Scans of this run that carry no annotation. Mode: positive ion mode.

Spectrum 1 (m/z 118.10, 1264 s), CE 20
m/z|abundance
118.09|100.0

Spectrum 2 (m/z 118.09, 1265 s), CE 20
m/z|abundance
118.09|100.0

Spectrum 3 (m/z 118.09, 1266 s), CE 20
m/z|abundance
118.09|100.0

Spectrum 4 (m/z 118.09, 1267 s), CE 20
m/z|abundance
118.09|100.0

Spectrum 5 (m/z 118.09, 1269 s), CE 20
m/z|abundance
118.09|100.0
72.08|52.3

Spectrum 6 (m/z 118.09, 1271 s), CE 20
m/z|abundance
118.09|100.0

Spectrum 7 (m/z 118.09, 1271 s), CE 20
m/z|abundance
118.09|100.0
72.09|49.7

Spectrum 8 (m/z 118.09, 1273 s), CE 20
m/z|abundance
118.09|100.0

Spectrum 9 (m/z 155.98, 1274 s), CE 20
m/z|abundance
98.98|100.0

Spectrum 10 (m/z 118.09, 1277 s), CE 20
m/z|abundance
118.09|100.0

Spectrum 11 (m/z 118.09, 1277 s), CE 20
m/z|abundance
118.09|100.0

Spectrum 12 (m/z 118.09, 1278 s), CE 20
m/z|abundance
118.09|100.0

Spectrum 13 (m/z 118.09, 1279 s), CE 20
m/z|abundance
118.09|100.0

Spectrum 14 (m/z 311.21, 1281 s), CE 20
m/z|abundance
311.21|100.0

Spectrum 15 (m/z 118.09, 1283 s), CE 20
m/z|abundance
118.09|100.0

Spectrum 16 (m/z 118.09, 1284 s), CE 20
m/z|abundance
118.09|100.0

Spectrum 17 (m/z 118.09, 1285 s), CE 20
m/z|abundance
118.09|100.0

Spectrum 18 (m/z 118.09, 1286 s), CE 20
m/z|abundance
118.09|100.0

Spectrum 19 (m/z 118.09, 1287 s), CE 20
m/z|abundance
118.09|100.0

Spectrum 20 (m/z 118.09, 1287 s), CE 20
m/z|abundance
118.09|100.0

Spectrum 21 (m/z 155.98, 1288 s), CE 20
m/z|abundance
98.98|100.0

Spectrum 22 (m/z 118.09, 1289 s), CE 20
m/z|abundance
118.09|100.0

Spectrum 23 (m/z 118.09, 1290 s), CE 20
m/z|abundance
118.09|100.0

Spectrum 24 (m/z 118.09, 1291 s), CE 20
m/z|abundance
118.09|100.0

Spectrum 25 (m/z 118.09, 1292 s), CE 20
m/z|abundance
118.09|100.0

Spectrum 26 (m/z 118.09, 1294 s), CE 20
m/z|abundance
118.09|100.0

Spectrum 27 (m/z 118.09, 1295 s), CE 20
m/z|abundance
118.09|100.0

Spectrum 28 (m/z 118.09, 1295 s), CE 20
m/z|abundance
118.09|100.0

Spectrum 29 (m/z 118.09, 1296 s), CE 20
m/z|abundance
118.09|100.0

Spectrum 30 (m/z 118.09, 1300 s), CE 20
m/z|abundance
118.09|100.0

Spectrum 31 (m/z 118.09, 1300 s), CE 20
m/z|abundance
118.09|100.0

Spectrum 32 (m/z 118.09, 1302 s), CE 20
m/z|abundance
118.09|100.0

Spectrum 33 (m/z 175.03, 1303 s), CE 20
m/z|abundance
118.09|100.0

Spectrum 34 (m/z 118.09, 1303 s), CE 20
m/z|abundance
118.09|100.0

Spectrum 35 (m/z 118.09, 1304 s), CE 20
m/z|abundance
118.09|100.0

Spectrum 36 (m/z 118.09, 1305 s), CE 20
m/z|abundance
118.09|100.0

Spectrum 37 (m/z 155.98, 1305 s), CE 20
m/z|abundance
98.98|100.0

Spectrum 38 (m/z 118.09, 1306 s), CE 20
m/z|abundance
118.09|100.0

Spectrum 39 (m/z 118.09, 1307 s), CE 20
m/z|abundance
118.09|100.0

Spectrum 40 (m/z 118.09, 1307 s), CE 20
m/z|abundance
118.09|100.0

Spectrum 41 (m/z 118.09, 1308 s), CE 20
m/z|abundance
118.09|100.0

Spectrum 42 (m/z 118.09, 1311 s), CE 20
m/z|abundance
118.09|100.0

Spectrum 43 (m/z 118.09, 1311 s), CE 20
m/z|abundance
118.09|100.0

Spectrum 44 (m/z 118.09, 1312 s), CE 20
m/z|abundance
118.09|100.0

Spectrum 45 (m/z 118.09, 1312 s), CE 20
m/z|abundance
118.09|100.0

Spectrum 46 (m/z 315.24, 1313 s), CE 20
m/z|abundance
315.25|100.0

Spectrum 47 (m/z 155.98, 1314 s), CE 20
m/z|abundance
98.98|100.0

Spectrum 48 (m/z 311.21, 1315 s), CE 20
m/z|abundance
311.21|100.0

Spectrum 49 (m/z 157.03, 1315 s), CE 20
m/z|abundance
98.98|100.0

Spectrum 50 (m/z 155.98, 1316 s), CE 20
m/z|abundance
98.98|100.0

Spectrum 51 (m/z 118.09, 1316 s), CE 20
m/z|abundance
118.09|100.0

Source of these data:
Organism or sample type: Homo sapiens
Instrument: Bruker Impact II QqTOF
Study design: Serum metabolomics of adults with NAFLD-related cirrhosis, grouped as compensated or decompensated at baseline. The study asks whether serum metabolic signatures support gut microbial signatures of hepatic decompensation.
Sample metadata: method: HILIC; SeQuant ZIC-pHILIC Column; Bruker Impact II QqTOF; material: serum; clinical group: compensated NAFLD-related cirrhosis; chromatography: HILIC; SeQuant ZIC-pHILIC Column
Dataset: Cirrhosis-related metabolomics study
Repository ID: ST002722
